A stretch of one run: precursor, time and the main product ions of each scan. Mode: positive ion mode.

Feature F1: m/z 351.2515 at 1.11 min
119.0875,11
143.0810,12
171.1187,15
189.1275,9
210.1279,10
217.1951,19
259.2105,13
291.1729,8
293.0018,14
319.2262,55
333.1722,21
333.2031,12
334.2473,27
351.2564,100

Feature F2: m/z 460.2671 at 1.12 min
119.0857,43
135.0808,12
281.1383,8
295.1241,2
311.2552,2
337.2087,4
415.2131,63
443.3065,3
460.2656,100

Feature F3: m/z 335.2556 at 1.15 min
59.0619,1
131.0870,2
191.1494,1
195.0364,1
219.1716,1
271.2263,1
299.1992,3
303.2580,3
317.2317,2
318.2141,1
335.2574,100

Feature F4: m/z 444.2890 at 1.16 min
89.0586,9
100.1129,87
121.0652,20
131.0806,9
233.1900,12
265.1462,33
315.1826,83
324.1883,14
342.2089,10
384.1511,9
384.2114,14
408.2907,32
427.3047,100
444.2859,80

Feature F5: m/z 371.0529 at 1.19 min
59.0633,38
116.9684,38
134.9744,5
159.0162,4
195.0370,86
268.2525,4
268.2695,7
268.9525,13
310.9947,8
329.0102,16
336.3132,9
353.0394,5
353.2729,11
371.0548,100

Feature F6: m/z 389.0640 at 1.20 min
116.9681,32
134.9776,4
195.0358,100
371.0552,20
389.0665,8

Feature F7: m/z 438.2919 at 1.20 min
116.9683,7
195.0365,30
244.2635,100
438.2931,11

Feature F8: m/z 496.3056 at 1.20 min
100.1136,20
125.0000,6
184.0727,100
185.0765,52
186.0783,39
195.0362,6
263.1302,8
283.1736,5
397.1988,10
435.1900,4
478.3127,10

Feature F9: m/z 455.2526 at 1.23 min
59.0627,100
195.0376,14
261.1165,9
261.1483,9
275.1930,9
291.1635,16
291.1819,10
297.1767,32
335.2001,14
384.3375,26
384.3673,15
395.1711,30
402.3487,15
455.2466,60

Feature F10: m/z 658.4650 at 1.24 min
244.2630,100
658.4697,40

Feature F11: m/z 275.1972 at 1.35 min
88.0926,2
113.9524,11
116.9681,3
131.9616,11
154.9753,14
158.0139,2
217.0122,7
217.0238,4
227.2557,15
230.2537,4
256.9685,4
257.2671,21
258.0737,4
275.1982,100

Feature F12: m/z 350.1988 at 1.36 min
113.0613,6
121.1022,10
129.0686,4
167.0331,3
167.0464,3
171.1158,5
211.1274,5
291.1643,100
309.1371,5
309.1820,13
332.2606,3
333.2809,25
350.1999,41

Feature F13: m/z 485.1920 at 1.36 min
146.8728,4
148.8906,6
195.0379,4
197.1055,1
232.9816,29
250.9867,4
251.0091,2
291.1608,5
359.2184,5
365.0802,2
467.2019,1
485.1916,100

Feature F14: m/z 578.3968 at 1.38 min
184.0729,39
291.1691,4
437.3299,5
479.1928,8
502.3275,7
518.3106,3
520.3375,100
540.2526,3
578.3899,20

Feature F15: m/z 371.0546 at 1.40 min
59.0628,20
116.9674,49
118.9876,8
134.9922,8
134.9971,3
147.0636,4
195.0345,75
266.9948,5
268.2601,19
311.0107,12
329.0003,41
353.0494,8
354.3155,3
371.0519,100

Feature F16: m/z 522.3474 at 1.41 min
104.1069,3
125.0011,3
184.0734,42
185.0754,20
186.0790,15
195.0322,3
270.2443,3
288.2863,4
449.1460,3
461.2061,3
462.1887,5
504.3093,3
504.3356,4
522.3436,100

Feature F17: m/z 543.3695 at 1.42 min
146.9827,23
147.9841,7
195.0348,11
217.0158,11
291.1634,35
314.9901,19
338.2752,23
349.2708,39
360.2582,8
483.1769,25
483.2418,19
483.2636,10
484.2528,100
485.2003,16

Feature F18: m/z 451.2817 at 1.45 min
59.0659,61
193.1004,27
194.1037,65
195.0365,41
271.1538,100
271.1703,24
289.1602,25
331.1754,84
331.1916,44
391.1647,13
391.1857,19
391.2338,39
398.3172,19
416.3502,13

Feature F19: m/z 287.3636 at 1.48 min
55.0535,7
100.0752,13
106.9663,8
141.9429,9
153.0890,10
171.1442,10
184.1645,15
209.1878,15
227.2045,13
241.1596,9
244.2653,12
269.2661,100
270.2483,39
270.2761,23

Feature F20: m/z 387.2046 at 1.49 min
267.1635,100
285.1742,22
327.1855,25
345.1934,4

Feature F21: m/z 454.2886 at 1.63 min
282.2803,4
293.1794,6
313.2740,100
393.2391,3
436.2830,15
454.2924,72

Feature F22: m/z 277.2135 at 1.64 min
98.9766,10
157.0152,4
157.0376,4
217.0176,85
259.2447,8
260.0600,6
275.1884,6
277.2116,100

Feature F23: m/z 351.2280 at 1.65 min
149.0185,3
153.0249,1
209.1140,3
291.1578,3
293.1763,15
297.2139,2
297.2540,3
310.1675,11
311.1910,5
316.9173,1
333.2812,8
334.2772,3
351.2320,100

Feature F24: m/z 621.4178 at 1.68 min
184.0730,27
367.1944,100
522.3542,92
621.4103,15

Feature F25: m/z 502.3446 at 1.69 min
104.1069,5
133.0862,2
161.0182,3
164.0023,2
313.2738,4
319.2799,2
339.2897,6
359.2095,3
361.2761,4
399.2471,5
443.2743,37
459.2516,6
485.3430,6
502.3509,100

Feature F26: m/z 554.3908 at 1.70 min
104.1075,4
184.0732,16
478.3278,8
496.3398,100
554.3920,10

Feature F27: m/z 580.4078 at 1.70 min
184.0737,51
504.3448,5
522.3557,100
580.4058,16

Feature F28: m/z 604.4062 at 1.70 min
184.0730,36
339.2875,4
485.2633,14
528.3529,3
544.3376,59
546.3554,100

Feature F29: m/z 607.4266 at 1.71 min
293.1793,100
311.1893,16
353.1993,8
487.2050,3
547.4034,85
607.4197,7

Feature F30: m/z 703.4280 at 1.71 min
184.0782,13
288.2897,100
289.2927,65
293.1731,8
449.1779,8
518.3190,7
519.3317,5
539.3220,26
540.3141,10
544.3298,5
643.4065,14
644.3312,12
686.4068,6
703.4196,72

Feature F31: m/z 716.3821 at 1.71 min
184.0732,32
504.3446,5
522.3550,100
716.3884,22

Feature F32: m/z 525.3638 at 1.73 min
86.0990,1
124.9994,2
127.0047,2
184.0731,31
185.0768,22
186.0775,21
187.0812,5
195.0370,1
237.0811,2
288.2881,5
289.2923,11
339.2850,2
507.3598,4
525.3657,100

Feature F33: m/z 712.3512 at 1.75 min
459.2472,20
485.2774,4
518.3216,100
544.3361,22
638.3328,4
712.3452,11

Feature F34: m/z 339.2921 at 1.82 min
55.0720,2
69.0752,2
81.0707,4
95.0827,9
98.9750,10
121.1065,2
159.0002,21
159.0324,2
219.0143,8
219.0505,12
264.2664,3
304.2269,4
322.2782,6
339.2888,100

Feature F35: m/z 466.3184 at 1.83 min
59.0631,12
116.9686,4
195.0367,17
272.2953,100

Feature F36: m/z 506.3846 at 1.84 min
83.0874,3
100.1128,42
149.0225,2
195.0388,2
312.2778,2
363.2883,6
364.2958,5
365.2964,21
407.2843,3
488.3159,5
506.3828,100

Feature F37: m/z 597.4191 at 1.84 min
184.0742,5
310.2706,3
343.1954,100
456.3376,12
510.3507,4
522.3571,4
537.2252,59
555.2288,10
597.4196,17

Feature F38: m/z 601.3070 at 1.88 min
116.9680,10
195.0365,100
285.2447,7
286.2459,5
303.2546,10
304.2569,9
319.1953,5
320.1987,10
321.2005,5
503.2946,3
541.2164,3

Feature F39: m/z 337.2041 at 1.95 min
57.0718,6
59.0617,39
81.0699,8
112.9875,6
133.1117,7
136.9955,7
193.0569,8
201.0476,6
277.2109,5
279.0911,34
279.1042,11
319.1973,100
319.2653,20
320.3070,46

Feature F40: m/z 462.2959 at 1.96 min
100.1114,8
313.0094,4
341.0223,10
343.1923,6
401.2024,6
402.1910,6
402.2093,16
402.2308,4
402.2656,8
419.2560,6
427.3019,6
429.0864,4
445.1165,5
462.2982,100

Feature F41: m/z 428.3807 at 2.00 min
59.0624,22
100.1136,71
271.1647,8
293.1807,25
294.1837,82
307.1963,28
308.1978,100
309.2049,12
326.2124,25
368.2177,39
368.2666,9
369.2082,7
411.3218,26
428.3763,78

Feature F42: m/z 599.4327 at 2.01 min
319.1945,100
337.2057,10
599.4314,59

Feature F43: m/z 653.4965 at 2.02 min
184.0738,3
282.2818,5
300.2896,5
325.2116,100
351.2489,18

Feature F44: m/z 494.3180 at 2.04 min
116.9674,11
184.0727,7
195.0358,100
282.2735,3
300.2899,5
353.3025,4
494.3202,30

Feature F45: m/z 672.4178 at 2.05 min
184.0729,15
473.2668,2
508.3002,3
531.3742,12
532.3285,8
532.3488,5
547.0250,4
559.0627,5
559.0754,2
612.2959,3
612.3218,4
614.3738,2
654.3830,5
672.4224,100

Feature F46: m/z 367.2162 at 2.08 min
307.1935,100
325.2097,14

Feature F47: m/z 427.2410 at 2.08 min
293.1790,57
301.1424,9
307.1945,100
311.1884,7
325.2041,12
367.2166,28
427.2417,88

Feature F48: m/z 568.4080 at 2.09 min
184.0735,13
374.3034,11
492.3456,6
510.3555,100
568.4103,13

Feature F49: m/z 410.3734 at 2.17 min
59.0624,68
71.0875,4
100.1135,5
113.1320,6
115.0749,4
149.0236,93
167.0343,10
261.1479,6
279.1593,7
351.2504,26
352.2552,4
393.2285,25
393.3194,6
410.3751,100

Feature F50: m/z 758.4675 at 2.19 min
184.0729,5
281.0500,3
293.1806,17
367.2177,9
429.2629,26
430.2113,62
430.2648,24
502.2256,3
503.1138,3
603.4308,3
696.4649,4
698.2198,4
698.4820,5
758.4762,100

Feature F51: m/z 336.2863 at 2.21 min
95.0843,2
99.0666,1
116.9674,3
195.0334,4
237.0773,1
237.0900,3
295.1779,3
295.1952,10
301.2632,12
313.2024,4
318.2568,2
318.2782,1
319.2695,5
336.2823,100

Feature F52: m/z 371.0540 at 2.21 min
59.0619,43
116.9660,50
129.0522,18
195.0368,88
232.9819,12
234.2283,9
262.2234,10
268.2662,19
310.9871,7
311.1750,10
329.0091,32
336.3238,43
353.3153,4
371.0532,100

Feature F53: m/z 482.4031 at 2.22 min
89.0618,4
133.0853,9
177.1148,14
272.2942,3
283.0556,3
283.1757,33
288.2881,44
341.2946,5
341.3129,6
441.3297,5
464.3021,6
464.3663,6
465.3799,28
482.4064,100

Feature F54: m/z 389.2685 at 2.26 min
116.9675,31
134.9796,4
149.0233,18
167.0348,4
195.0363,100
371.0535,17
389.2681,34

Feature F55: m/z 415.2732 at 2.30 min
119.0839,3
295.1949,100
313.2052,17
355.2177,15

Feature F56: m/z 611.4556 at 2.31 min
281.1767,4
295.1937,100
313.2043,26
316.3273,4
355.2204,11
470.3599,3
491.2234,8
551.4324,97
569.4461,8
611.4547,40

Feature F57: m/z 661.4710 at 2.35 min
345.2107,100
363.2209,8
405.2342,6
601.4501,39
661.4659,29

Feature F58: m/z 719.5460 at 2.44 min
184.0715,4
365.2667,20
377.2654,100
524.3684,10
525.3751,36
659.5052,7

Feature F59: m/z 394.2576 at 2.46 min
91.0536,13
149.0225,12
195.1212,19
218.0215,8
232.9823,13
302.2574,19
321.2099,100
336.1797,45
336.1971,23
339.2239,50
353.2697,29
359.3025,11
377.2226,20
377.3172,8

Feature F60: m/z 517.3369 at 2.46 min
116.9673,18
134.9771,4
177.0255,7
195.0343,100
218.0527,5
232.9829,4
235.0777,62
336.1876,4
457.3165,8
459.2828,42
476.2000,3
517.3344,23

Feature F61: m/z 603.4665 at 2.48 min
321.2104,100
339.2210,18
603.4661,46

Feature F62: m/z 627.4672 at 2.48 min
104.1069,4
321.2127,7
345.2115,100
363.2234,7
627.4667,58

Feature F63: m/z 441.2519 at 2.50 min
321.2111,100
339.2223,15
381.2328,16

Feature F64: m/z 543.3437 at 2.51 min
86.0986,1
104.1073,10
162.9463,2
184.0705,1
240.1016,2
323.2275,1
341.3059,3
447.2210,2
459.2213,4
506.2904,3
506.3646,13
513.8123,7
541.6124,1
543.3459,100

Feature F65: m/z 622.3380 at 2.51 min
104.1078,4
162.9472,1
184.0739,23
341.3050,1
428.3677,2
447.2181,2
459.2208,3
481.3496,4
487.2751,3
503.2498,3
506.3001,7
562.3237,10
563.3058,2
622.3409,100

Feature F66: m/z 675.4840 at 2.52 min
184.0709,2
319.1976,28
321.2044,2
337.2065,3
341.3089,2
393.2316,12
503.7699,2
533.8087,2
534.3904,4
546.3025,2
615.3112,2
640.3625,3
657.3877,2
675.4818,100

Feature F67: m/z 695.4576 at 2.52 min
104.1073,12
184.0784,8
203.0089,8
353.2649,17
365.2661,100
476.3213,5
546.3410,7
546.3806,7
554.3358,99
635.2133,6
635.5183,16
636.3558,8
678.4109,5
695.4651,64

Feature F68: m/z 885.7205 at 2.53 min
321.2115,50
339.2226,8
603.4672,100
885.7206,21

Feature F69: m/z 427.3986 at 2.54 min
59.0622,77
170.1519,5
217.0156,5
232.9893,5
273.1884,7
293.1799,10
307.2315,15
307.2522,4
321.2048,11
324.3273,54
344.2213,5
369.3516,6
409.3167,5
427.4049,100

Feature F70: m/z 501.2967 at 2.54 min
192.9546,4
290.9376,12
321.2110,100
323.2189,3
339.2225,15
341.3063,7
346.9653,6
381.2300,52
403.1871,6
441.2498,26
459.2200,22
470.7696,5
477.2316,4
501.2988,97

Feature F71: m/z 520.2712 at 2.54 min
116.9672,1
136.9304,1
184.0692,3
195.0331,10
323.2240,1
403.1836,5
459.2053,5
459.2306,15
460.2535,3
461.2381,5
461.2677,2
477.2360,17
503.3058,3
520.2770,100

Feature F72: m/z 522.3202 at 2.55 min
104.1074,9
124.9990,4
136.9314,7
184.0731,100
192.9571,5
433.3151,9
459.2192,52
462.2353,5
477.2313,17
491.7956,28
500.8018,24
504.3403,9
506.3568,16
522.3255,95

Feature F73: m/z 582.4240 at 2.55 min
184.0734,12
300.2903,35
506.3613,7
524.3716,100
582.4249,11

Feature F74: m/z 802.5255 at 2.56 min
184.0727,3
459.2195,27
477.2279,8
520.2686,71
538.2776,3
546.3546,3
741.4730,28
784.5109,5
802.5204,100

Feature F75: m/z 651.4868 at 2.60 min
184.0738,6
185.0776,1
295.1945,13
313.2069,3
321.2102,16
339.2208,2
369.2282,3
381.2201,1
591.4635,4
609.4807,1
651.4846,100

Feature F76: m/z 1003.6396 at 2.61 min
184.0735,16
522.2838,17
522.3631,100
524.3724,92
660.3024,27
879.4615,19
881.4824,23
881.5098,30
899.5185,21
941.5358,15
942.5210,16
942.5563,47
985.6006,27
1001.5900,47

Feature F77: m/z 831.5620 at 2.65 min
116.9673,8
184.0727,27
185.0730,4
195.0349,100
339.2908,6
353.2698,6
501.3013,12
654.4944,7
666.4393,5
672.4929,17
690.4948,9
777.4996,9
795.5200,14
813.5324,89

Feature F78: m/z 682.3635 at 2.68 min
184.0750,4
239.2399,4
313.2735,10
331.2843,7
350.3167,4
351.2565,4
351.3359,4
352.2458,3
516.4047,3
516.8910,3
525.1754,4
581.2401,11
637.3064,20
682.3661,100

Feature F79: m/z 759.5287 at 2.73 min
184.0756,4
295.1940,24
313.2031,4
369.2310,9
379.2806,7
387.2431,5
403.2812,75
429.2527,88
607.4672,7
625.4622,8
639.4712,6
699.4995,41
759.5264,100

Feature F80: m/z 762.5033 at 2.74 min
184.0740,5
295.1946,13
313.2041,1
321.2074,2
369.2261,4
387.2444,2
405.2886,1
432.2267,47
450.2393,3
699.5034,4
726.4969,2
744.5132,4
762.5042,100

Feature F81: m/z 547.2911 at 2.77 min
217.0174,100
353.2624,9
427.0129,4
488.2764,6
529.3547,4
547.2975,31

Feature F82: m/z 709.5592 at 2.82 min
353.2668,100
379.2821,91
709.5571,14

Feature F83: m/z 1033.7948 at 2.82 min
321.2095,5
347.2258,9
677.4977,100
703.5162,65
725.5142,4
1033.7950,95

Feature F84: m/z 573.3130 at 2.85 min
217.0178,100
379.2802,10
573.3093,25

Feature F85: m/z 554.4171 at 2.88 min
223.0521,6
244.1507,12
266.9988,22
281.0501,12
297.0850,18
321.2093,22
339.2823,6
341.0250,9
355.0634,32
355.0830,16
371.1000,62
376.2752,100
537.4406,7
554.4239,77

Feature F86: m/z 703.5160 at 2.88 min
184.0737,3
321.2079,11
329.2834,3
330.2766,2
339.2092,4
347.2288,22
347.3036,1
365.2301,1
365.2478,1
395.2598,3
562.4155,1
643.4883,1
703.5184,100

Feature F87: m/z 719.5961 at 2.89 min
265.2527,4
327.2917,5
328.2952,3
339.2895,5
340.2939,6
345.3001,5
346.3043,5
357.2975,14
358.3038,13
362.3200,4
363.3083,100
374.3297,5
375.3313,7
719.5995,16

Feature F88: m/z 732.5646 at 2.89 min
265.2525,27
266.2547,26
339.2884,40
340.2931,40
341.2953,24
357.2991,83
358.3035,100
359.3060,64
374.3269,42
375.3281,51
376.2742,21
376.3299,38
554.4211,21
732.5547,30

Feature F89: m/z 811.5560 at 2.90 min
321.2100,36
339.2197,5
395.2466,25
455.2673,92
659.4922,9
751.5399,16
811.5555,100

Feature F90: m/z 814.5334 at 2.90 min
184.0732,2
321.2109,11
339.2198,2
339.2887,2
395.2465,7
458.2417,47
637.4805,2
655.4939,8
673.5002,4
752.5442,2
754.5292,1
778.5058,5
796.5211,16
814.5312,100

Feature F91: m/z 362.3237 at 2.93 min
81.0712,4
83.0867,3
95.0864,7
97.1023,3
109.1017,5
123.1164,3
235.2422,7
253.2520,11
271.2635,5
327.2897,100
345.2999,47

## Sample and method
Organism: Homo sapiens
Method: positive mode QTOF
Material: cultured liver cells
Strain: Huh-7
Title: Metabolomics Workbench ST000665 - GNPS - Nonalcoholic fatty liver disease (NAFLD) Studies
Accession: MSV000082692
